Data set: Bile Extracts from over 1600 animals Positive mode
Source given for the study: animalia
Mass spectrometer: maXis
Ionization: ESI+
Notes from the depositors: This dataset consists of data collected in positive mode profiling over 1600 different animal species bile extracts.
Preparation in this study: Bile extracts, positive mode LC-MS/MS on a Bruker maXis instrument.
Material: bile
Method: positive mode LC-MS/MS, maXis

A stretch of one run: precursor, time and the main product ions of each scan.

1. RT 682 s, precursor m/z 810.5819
STRONG (over 25%): 675.608,674.605
WEAK (up to 25%): 676.615,671.613,670.616,146.983

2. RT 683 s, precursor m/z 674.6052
STRONG (over 25%): 674.601
WEAK (up to 25%): 672.611,671.613,671.500,670.602,322.273

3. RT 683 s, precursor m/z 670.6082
STRONG (over 25%): 670.604
WEAK (up to 25%): 533.457,318.290,283.282,270.276,264.268,176.111,133.975

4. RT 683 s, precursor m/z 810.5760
STRONG (over 25%): 676.616,675.607,674.603
WEAK (up to 25%): 677.604,674.477,672.613,671.607,670.613

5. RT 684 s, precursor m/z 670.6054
STRONG (over 25%): 670.606
WEAK (up to 25%): 397.910,283.272

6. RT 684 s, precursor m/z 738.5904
STRONG (over 25%): 674.605,671.613,670.609
WEAK (up to 25%): 675.607,674.413,672.605,671.460

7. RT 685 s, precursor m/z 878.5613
STRONG (over 25%): 675.609,674.600,226.949,158.963
WEAK (up to 25%): 707.641,706.630,676.606,674.506,674.474,672.613,671.616,670.599,234.071,227.949,223.059,146.966

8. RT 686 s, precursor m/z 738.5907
STRONG (over 25%): 674.600,671.609,670.611
WEAK (up to 25%): 696.582,675.603,674.477,672.615,670.451

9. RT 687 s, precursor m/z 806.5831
STRONG (over 25%): 674.599,671.611,670.608
WEAK (up to 25%): 675.606,675.504,672.603,671.536,670.446,625.508,146.983

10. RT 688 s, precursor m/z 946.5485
STRONG (over 25%): 226.952,158.965
WEAK (up to 25%): 880.789,880.724,879.720,706.628,675.615,674.622,674.581,674.463,671.597,625.516,294.923,239.085,227.957,160.034,158.938,156.981

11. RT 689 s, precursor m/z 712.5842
STRONG (over 25%): 645.601,644.594
WEAK (up to 25%): 646.597,646.548,644.504,644.406,644.303,644.202

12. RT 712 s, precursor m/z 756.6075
STRONG (over 25%): 690.627,689.626,688.621
WEAK (up to 25%): 692.639,691.641,690.539,689.463,184.076

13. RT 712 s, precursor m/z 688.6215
STRONG (over 25%): 688.616,686.439
WEAK (up to 25%): 686.611,685.431,226.939

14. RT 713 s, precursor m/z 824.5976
STRONG (over 25%): 690.640,689.619,688.618
WEAK (up to 25%): 692.666,691.637,691.597,690.595,689.506,688.511,688.471,688.425,687.600,670.608,517.329,411.008,226.940,175.041,158.965,158.912,146.984

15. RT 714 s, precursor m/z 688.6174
STRONG (over 25%): 688.618
WEAK (up to 25%): 686.441,685.675,685.424,685.309,358.058,323.264,320.224,319.219,226.950,135.006

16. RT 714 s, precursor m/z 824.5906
STRONG (over 25%): 689.621,688.612
WEAK (up to 25%): 691.633,690.632,689.542

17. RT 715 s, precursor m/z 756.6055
STRONG (over 25%): 690.624,689.622,688.613
WEAK (up to 25%): 691.642,691.612,688.506

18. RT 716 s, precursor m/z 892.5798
STRONG (over 25%): 689.620,688.621,226.951,158.963
WEAK (up to 25%): 690.628,689.546,688.556,688.487,494.007,227.928,226.896

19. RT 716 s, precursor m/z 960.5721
STRONG (over 25%): 294.938,226.951,158.963
WEAK (up to 25%): 893.718,690.622,689.620,688.622,157.107

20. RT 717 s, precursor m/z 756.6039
STRONG (over 25%): 690.627,689.622,688.617
WEAK (up to 25%): 691.640

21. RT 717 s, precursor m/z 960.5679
STRONG (over 25%): 226.949,158.965
WEAK (up to 25%): 690.621,689.607,688.615,688.513,294.933,226.893

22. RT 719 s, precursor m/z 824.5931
STRONG (over 25%): 689.614,688.617
WEAK (up to 25%): 691.633,691.585,690.628,688.469

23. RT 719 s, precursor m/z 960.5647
STRONG (over 25%): 226.951,158.964
WEAK (up to 25%): 691.634,690.619,690.575,689.614,688.615,688.558,295.943,294.940,227.958,226.900

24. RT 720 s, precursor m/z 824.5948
STRONG (over 25%): 690.635,689.620,688.617
WEAK (up to 25%): 691.619,689.520,688.444

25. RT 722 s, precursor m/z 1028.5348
STRONG (over 25%): 226.949,158.964
WEAK (up to 25%): 689.631,688.611,362.913,294.927

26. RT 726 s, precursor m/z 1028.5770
STRONG (over 25%): 226.952
WEAK (up to 25%): 689.609,688.628,362.927,294.937,227.938,226.874,158.966

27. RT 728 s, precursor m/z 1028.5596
STRONG (over 25%): 226.951,158.963
WEAK (up to 25%): 690.637,690.569,689.636,689.578,688.646,688.599,362.929,294.937,226.872

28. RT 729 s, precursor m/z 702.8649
STRONG (over 25%): 226.949,184.072,158.964
WEAK (up to 25%): 362.925,333.196,294.936,227.960,186.080

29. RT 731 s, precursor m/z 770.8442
STRONG (over 25%): 226.951
WEAK (up to 25%): 431.909,430.909,362.929,294.942,184.068,158.963

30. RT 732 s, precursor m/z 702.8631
STRONG (over 25%): 226.951,184.074,158.965
WEAK (up to 25%): 362.921,294.938,227.953

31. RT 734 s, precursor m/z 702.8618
STRONG (over 25%): 226.951
WEAK (up to 25%): 430.913,362.926,294.940,184.071,158.966

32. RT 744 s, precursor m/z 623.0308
STRONG (over 25%): 623.034,558.014,540.006,477.989
WEAK (up to 25%): 541.012,478.993,475.996,457.983,455.985,415.973,413.978,411.969,393.970,373.962,353.950,351.958,333.957,331.955,329.962,311.938,309.952,291.945,289.938,288.930,287.946,269.932,245.924,204.978

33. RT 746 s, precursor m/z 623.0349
STRONG (over 25%): 623.034,558.019,540.003,477.986,475.994
WEAK (up to 25%): 559.014,540.999,494.012,457.983,455.986,415.971,413.979,411.986,393.966,373.962,371.966,353.957,351.961,333.957,331.954,291.935,290.923,289.944,287.941,248.971,247.928,204.977,125.990

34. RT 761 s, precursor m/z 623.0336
STRONG (over 25%): 623.034,558.014,540.006,477.987,475.994,393.969
WEAK (up to 25%): 559.019,541.009,478.993,457.988,455.990,416.960,415.973,413.977,395.962,391.973,373.961,353.958,351.961,331.954,329.965,309.951,289.940,287.948,269.931

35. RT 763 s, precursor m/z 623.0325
STRONG (over 25%): 623.033,558.016,540.007,477.991,393.971
WEAK (up to 25%): 559.028,541.006,478.984,475.995,457.983,455.987,415.973,413.976,373.966,371.967,353.953,351.958,331.952,311.953,290.926,289.944,287.952,269.934,248.984,204.977,125.994

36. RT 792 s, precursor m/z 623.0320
STRONG (over 25%): 623.031,558.016,540.005,477.991,393.970
WEAK (up to 25%): 559.024,541.011,478.984,475.992,457.985,455.987,415.976,413.974,395.971,373.970,353.953,351.958,333.945,331.952,329.958,311.946,309.952,291.939,290.930,289.942,287.950,269.938,248.979

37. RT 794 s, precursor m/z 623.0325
STRONG (over 25%): 623.034,558.019,540.006,477.989,393.969
WEAK (up to 25%): 541.007,478.980,475.992,457.985,455.988,415.970,413.976,395.962,353.953,351.962,349.965,333.946,331.953,311.947,290.922,289.941,274.933,269.934

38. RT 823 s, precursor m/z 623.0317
STRONG (over 25%): 623.033,558.016,540.005,477.990,475.994,393.967
WEAK (up to 25%): 541.008,478.985,457.982,455.988,415.969,413.976,395.968,373.964,351.953,349.964,333.951,331.955,329.952,291.934,290.928,289.943,287.948,269.939,248.979,245.937,204.974,125.991

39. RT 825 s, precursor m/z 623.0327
STRONG (over 25%): 623.029,558.016,540.006,477.987,475.995
WEAK (up to 25%): 559.020,541.012,478.984,457.981,455.988,415.971,413.975,393.969,353.954,352.945,351.961,333.954,331.953,291.939,290.928,289.941,287.949,269.937,125.991
